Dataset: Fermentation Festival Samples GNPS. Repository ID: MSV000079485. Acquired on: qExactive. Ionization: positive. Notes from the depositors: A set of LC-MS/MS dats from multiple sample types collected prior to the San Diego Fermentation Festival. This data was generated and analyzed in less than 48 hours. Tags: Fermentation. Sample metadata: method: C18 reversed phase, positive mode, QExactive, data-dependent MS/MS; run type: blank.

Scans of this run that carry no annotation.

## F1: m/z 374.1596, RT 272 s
peak_mz:
149.060, 147.044, 191.070, 105.034
INTENSITY:
100, 95, 63, 13

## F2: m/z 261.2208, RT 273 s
peak_mz:
261.221, 243.210, 149.096, 121.101, 161.132, 135.117, 133.101, 147.117, 149.023, 163.111, 145.101, 177.127, 173.132, 107.086
INTENSITY:
100, 43, 42, 25, 22, 18, 17, 16, 15, 14, 12, 12, 11, 10

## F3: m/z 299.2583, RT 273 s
peak_mz:
109.101, 125.096, 111.117, 245.226, 161.132, 133.101, 123.117, 107.086, 121.101, 147.117, 119.086, 135.117, 149.132, 175.148
INTENSITY:
100, 93, 80, 79, 69, 69, 67, 65, 63, 59, 58, 57, 54, 46

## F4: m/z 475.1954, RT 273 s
peak_mz:
149.060, 105.034, 163.075, 193.086, 149.023, 117.091, 109.101
INTENSITY:
100, 19, 13, 8, 7, 4, 3

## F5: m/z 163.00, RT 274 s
peak_mz:
139.982, 105.034, 116.966
INTENSITY:
100, 46, 31

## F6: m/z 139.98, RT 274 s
peak_mz:
116.966, 139.982, 111.969
INTENSITY:
100, 66, 4

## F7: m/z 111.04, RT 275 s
peak_mz:
102.957
INTENSITY:
100

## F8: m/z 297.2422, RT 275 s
peak_mz:
121.101, 135.117, 233.226, 107.086, 109.101, 261.221, 243.210, 123.117, 279.231, 149.132, 141.127, 149.096, 147.117, 173.132
INTENSITY:
100, 77, 44, 41, 39, 36, 35, 30, 30, 29, 22, 20, 20, 18

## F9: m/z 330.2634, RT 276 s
peak_mz:
277.216, 109.101, 121.101, 119.086, 133.101, 259.205, 125.096, 155.106, 135.117, 107.086, 137.096, 123.117, 175.096, 111.081
INTENSITY:
100, 35, 26, 25, 22, 22, 22, 22, 21, 21, 20, 17, 17, 17

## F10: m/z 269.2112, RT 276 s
peak_mz:
141.127, 251.200, 135.080, 123.117, 121.101, 215.180, 233.189, 107.086, 109.101, 121.065, 135.117, 159.116, 149.096, 149.133
INTENSITY:
100, 56, 51, 42, 36, 34, 32, 31, 28, 22, 21, 20, 19, 17

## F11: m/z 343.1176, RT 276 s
peak_mz:
149.060, 133.028, 105.034, 177.055, 143.070, 127.112, 125.060
INTENSITY:
100, 36, 19, 18, 12, 4, 4

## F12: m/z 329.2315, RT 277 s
peak_mz:
265.216, 247.205, 293.211, 275.200, 229.195, 109.101, 121.101, 149.096, 187.075, 257.189, 107.086, 125.096, 163.148, 167.106
INTENSITY:
100, 94, 70, 56, 49, 41, 35, 32, 24, 21, 21, 20, 19, 19

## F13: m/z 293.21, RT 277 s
peak_mz:
293.210, 275.200, 151.112, 149.096, 163.111, 107.086, 247.205, 121.101, 165.127, 133.101, 229.195, 145.101, 119.086, 109.101
INTENSITY:
100, 71, 59, 56, 35, 32, 31, 30, 24, 24, 23, 23, 20, 19

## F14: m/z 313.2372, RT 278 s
peak_mz:
149.060, 277.216, 295.226, 147.116, 135.117, 121.101, 133.101, 259.205, 111.081, 119.086, 105.034, 109.101, 149.132, 107.086
INTENSITY:
100, 88, 36, 27, 25, 24, 23, 21, 20, 20, 20, 19, 18, 18

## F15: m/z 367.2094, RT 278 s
peak_mz:
180.990, 162.979, 152.995, 367.208, 293.210, 199.000, 237.052
INTENSITY:
100, 17, 15, 6, 6, 5, 4

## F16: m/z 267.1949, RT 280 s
peak_mz:
125.096, 107.086, 249.185, 151.112, 109.102, 147.117, 267.196, 107.049, 221.190, 119.086, 133.101, 105.070, 137.096, 121.102
INTENSITY:
100, 39, 23, 17, 16, 16, 14, 14, 13, 13, 13, 13, 12, 11

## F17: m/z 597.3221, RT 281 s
peak_mz:
597.322, 409.218, 211.094, 437.213, 227.127, 183.099, 189.112, 387.236, 125.096, 249.110, 353.226, 193.082
INTENSITY:
100, 47, 18, 18, 12, 7, 4, 4, 4, 3, 3, 2

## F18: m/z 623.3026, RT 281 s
peak_mz:
623.301, 435.198, 437.214, 209.078, 211.094, 227.127, 189.111, 107.086, 125.096, 123.080
INTENSITY:
100, 34, 27, 27, 12, 7, 2, 2, 2, 1

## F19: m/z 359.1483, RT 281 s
peak_mz:
179.070, 121.028, 163.075, 105.034
INTENSITY:
100, 85, 82, 57

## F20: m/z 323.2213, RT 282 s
peak_mz:
277.215, 167.143, 125.096, 221.118, 207.137, 323.220, 153.091, 305.210, 259.169, 259.206, 287.164, 119.085, 109.101, 121.101
INTENSITY:
100, 85, 54, 51, 51, 51, 43, 41, 40, 38, 38, 35, 34, 34

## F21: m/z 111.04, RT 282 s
peak_mz:
111.081, 111.044, 111.092
INTENSITY:
100, 46, 18

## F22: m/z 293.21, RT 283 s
peak_mz:
293.210, 275.200, 151.112, 149.096, 247.206, 163.112, 179.143, 107.086, 121.101, 135.080, 109.101, 165.128, 133.101, 145.101
INTENSITY:
100, 71, 70, 42, 39, 38, 33, 30, 29, 28, 25, 25, 25, 24

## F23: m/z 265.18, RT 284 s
peak_mz:
265.179, 205.195, 209.117, 191.106, 219.174, 107.086, 121.101, 135.080, 247.205, 109.101, 105.070, 149.096, 163.112, 135.117
INTENSITY:
100, 18, 15, 11, 9, 9, 7, 7, 7, 6, 5, 5, 5, 5

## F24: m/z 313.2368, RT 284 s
peak_mz:
295.226, 277.216, 165.127, 113.096, 133.101, 151.112, 109.101, 125.096, 107.086, 259.205, 147.117, 121.101, 189.112, 119.086
INTENSITY:
100, 74, 25, 12, 12, 12, 11, 9, 8, 6, 5, 5, 5, 5

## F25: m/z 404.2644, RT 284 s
peak_mz:
369.226, 189.112, 125.096, 227.127, 171.101, 387.238, 153.091, 163.076, 107.086, 143.107, 207.065, 123.081, 201.148, 295.190
INTENSITY:
100, 100, 53, 29, 29, 20, 14, 11, 10, 10, 8, 8, 7, 7

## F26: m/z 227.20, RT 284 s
peak_mz:
135.117, 191.179, 121.101, 109.101, 125.096, 107.086, 149.132, 139.112, 111.081, 153.127, 189.112, 111.117, 209.189, 123.080
INTENSITY:
100, 98, 93, 91, 85, 68, 51, 41, 34, 34, 33, 33, 29, 25

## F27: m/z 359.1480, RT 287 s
peak_mz:
179.070, 163.075, 121.028, 105.034
INTENSITY:
100, 95, 87, 72

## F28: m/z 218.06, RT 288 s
peak_mz:
105.034, 197.012, 215.022, 179.001
INTENSITY:
100, 46, 16, 12

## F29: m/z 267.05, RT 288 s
peak_mz:
197.012, 215.022, 179.001, 105.034, 267.053, 214.987, 109.101, 153.993, 164.996, 160.991, 226.985
INTENSITY:
100, 39, 21, 15, 13, 7, 4, 3, 3, 3, 3

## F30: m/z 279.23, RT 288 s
peak_mz:
127.112, 109.101, 135.117, 121.101, 279.231, 107.086, 149.023, 123.117, 261.221, 141.127, 149.132, 119.086, 149.096, 153.127
INTENSITY:
100, 71, 51, 45, 41, 40, 31, 29, 28, 22, 19, 18, 17, 15

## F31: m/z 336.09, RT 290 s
peak_mz:
105.034, 149.060, 201.005, 150.063, 106.037, 271.046, 151.065, 219.016, 197.012, 182.994, 289.057, 294.242, 198.015
INTENSITY:
100, 85, 18, 16, 15, 11, 7, 7, 6, 4, 4, 4, 3

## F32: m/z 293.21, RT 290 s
peak_mz:
151.112, 137.096, 293.210, 275.200, 109.101, 163.112, 149.096, 177.127, 133.101, 107.086, 105.070, 121.101, 123.081, 155.106
INTENSITY:
100, 94, 86, 45, 31, 26, 25, 24, 24, 21, 20, 20, 20, 19

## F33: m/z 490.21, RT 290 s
peak_mz:
149.060, 105.034, 475.106, 334.095, 371.080, 267.054, 197.012, 476.108, 389.090, 345.064, 273.077, 285.064, 150.063, 215.023
INTENSITY:
100, 83, 78, 72, 28, 12, 9, 8, 4, 4, 4, 4, 4, 4

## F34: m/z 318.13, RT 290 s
peak_mz:
150.063, 149.060, 151.065, 152.067, 105.034, 106.037, 107.040, 108.041
INTENSITY:
100, 68, 66, 45, 22, 22, 7, 4

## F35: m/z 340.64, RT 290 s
peak_mz:
105.034, 149.060, 281.030, 237.005, 263.019, 148.989, 259.169, 210.989, 218.994
INTENSITY:
100, 81, 30, 19, 17, 9, 8, 8, 7

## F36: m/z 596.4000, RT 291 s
peak_mz:
211.976, 229.987, 252.007, 282.018, 105.034, 149.059, 207.982, 270.017, 396.142, 165.970, 183.982, 490.523, 263.865
INTENSITY:
100, 80, 57, 32, 27, 10, 4, 4, 4, 3, 3, 3, 3

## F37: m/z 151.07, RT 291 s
peak_mz:
107.040, 105.034, 106.037
INTENSITY:
100, 73, 55

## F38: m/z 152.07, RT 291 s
peak_mz:
152.068, 106.037, 108.041, 107.040, 105.034
INTENSITY:
100, 22, 21, 9, 7

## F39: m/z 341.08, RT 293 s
peak_mz:
105.034, 149.060, 281.030, 237.004, 263.020, 218.994, 148.988, 210.989, 163.075
INTENSITY:
100, 77, 27, 16, 14, 7, 7, 6, 6

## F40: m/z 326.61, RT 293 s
peak_mz:
149.060, 105.034, 150.063, 106.037, 303.071, 311.076
INTENSITY:
100, 72, 10, 6, 5, 5

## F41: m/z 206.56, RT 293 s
peak_mz:
105.034, 197.012, 179.001
INTENSITY:
100, 47, 19

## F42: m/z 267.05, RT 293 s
peak_mz:
197.012, 215.022, 179.001, 105.034, 267.054, 225.184, 214.986, 249.185, 153.992, 226.984, 164.995
INTENSITY:
100, 34, 20, 15, 12, 8, 7, 5, 4, 3, 3

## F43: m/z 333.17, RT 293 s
peak_mz:
149.060, 150.063, 105.034, 106.037
INTENSITY:
100, 92, 14, 8

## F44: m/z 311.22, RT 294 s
peak_mz:
293.210, 275.200, 109.101, 137.096, 151.111, 121.101, 125.096, 119.086, 155.107, 107.086, 163.112, 111.081, 133.101, 209.117
INTENSITY:
100, 27, 20, 17, 15, 15, 14, 13, 12, 12, 12, 12, 12, 11

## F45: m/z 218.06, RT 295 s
peak_mz:
105.034, 197.012, 215.022, 179.001
INTENSITY:
100, 52, 18, 10

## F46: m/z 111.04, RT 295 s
peak_mz:
102.957
INTENSITY:
100

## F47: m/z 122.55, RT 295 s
peak_mz:
105.034, 100.025, 116.966
INTENSITY:
100, 87, 52

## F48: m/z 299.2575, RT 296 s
peak_mz:
109.101, 245.226, 123.117, 155.143, 141.127, 133.101, 111.117, 147.117, 161.132, 121.101, 137.132, 107.086, 119.086, 175.148
INTENSITY:
100, 69, 67, 64, 56, 52, 51, 45, 40, 39, 34, 33, 32, 28

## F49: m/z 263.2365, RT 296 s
peak_mz:
245.226, 263.236, 109.101, 133.101, 161.132, 147.117, 123.117, 121.101, 119.086, 149.132, 135.117, 175.148, 107.086, 163.148
INTENSITY:
100, 97, 54, 32, 30, 30, 30, 28, 27, 26, 23, 21, 21, 17

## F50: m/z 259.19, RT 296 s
peak_mz:
125.096, 189.112, 171.101, 107.086, 143.107, 153.091, 135.080, 117.091
INTENSITY:
100, 60, 19, 17, 14, 12, 10, 4

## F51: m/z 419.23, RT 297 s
peak_mz:
187.023, 169.013, 159.029, 141.018, 419.235, 215.018, 123.008, 197.081, 225.075
INTENSITY:
100, 64, 60, 55, 20, 16, 15, 4, 4

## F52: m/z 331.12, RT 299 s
peak_mz:
149.060, 165.055, 121.029, 105.034
INTENSITY:
100, 92, 43, 32

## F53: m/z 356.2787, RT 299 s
peak_mz:
172.133, 296.258, 154.122, 356.279, 169.122, 279.232, 109.101, 128.143, 196.133, 127.112, 135.117, 153.127, 261.221, 338.269
INTENSITY:
100, 95, 95, 73, 68, 54, 46, 40, 37, 28, 24, 23, 23, 21

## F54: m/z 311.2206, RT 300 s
peak_mz:
293.211, 275.200, 125.096, 142.938, 167.107, 109.101, 121.101, 247.205, 163.111, 107.086, 149.096, 119.086, 133.101, 165.127
INTENSITY:
100, 20, 18, 15, 15, 13, 10, 9, 9, 8, 8, 8, 8, 7

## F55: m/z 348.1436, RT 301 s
peak_mz:
149.060, 165.054, 121.028, 105.034
INTENSITY:
100, 93, 28, 18

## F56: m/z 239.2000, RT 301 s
peak_mz:
109.101, 203.179, 123.117, 133.101, 221.190, 147.117, 121.101, 137.132, 193.195, 111.117, 119.086, 107.086, 137.096, 105.034
INTENSITY:
100, 97, 59, 43, 42, 41, 37, 32, 26, 25, 24, 24, 23, 22

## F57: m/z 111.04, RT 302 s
peak_mz:
111.081, 111.044, 111.092
INTENSITY:
100, 46, 23

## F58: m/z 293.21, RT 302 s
peak_mz:
293.210, 149.060, 165.127, 275.200, 247.205, 149.096, 163.112, 105.034, 151.112, 179.143, 109.101, 223.132, 121.101, 145.101
INTENSITY:
100, 74, 73, 43, 40, 36, 35, 24, 21, 20, 16, 16, 15, 15

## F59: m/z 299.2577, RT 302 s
peak_mz:
109.101, 141.127, 155.143, 123.117, 245.226, 133.101, 111.117, 107.086, 147.117, 137.132, 121.101, 161.132, 119.086, 253.252
INTENSITY:
100, 96, 94, 79, 51, 48, 46, 44, 39, 39, 38, 38, 32, 29

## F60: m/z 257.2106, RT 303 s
peak_mz:
109.101, 203.179, 123.117, 211.205, 121.102, 133.101, 147.116, 137.132, 119.086, 111.117, 193.195, 221.190, 137.096, 107.086
INTENSITY:
100, 68, 54, 37, 36, 35, 34, 31, 30, 28, 26, 26, 25, 17
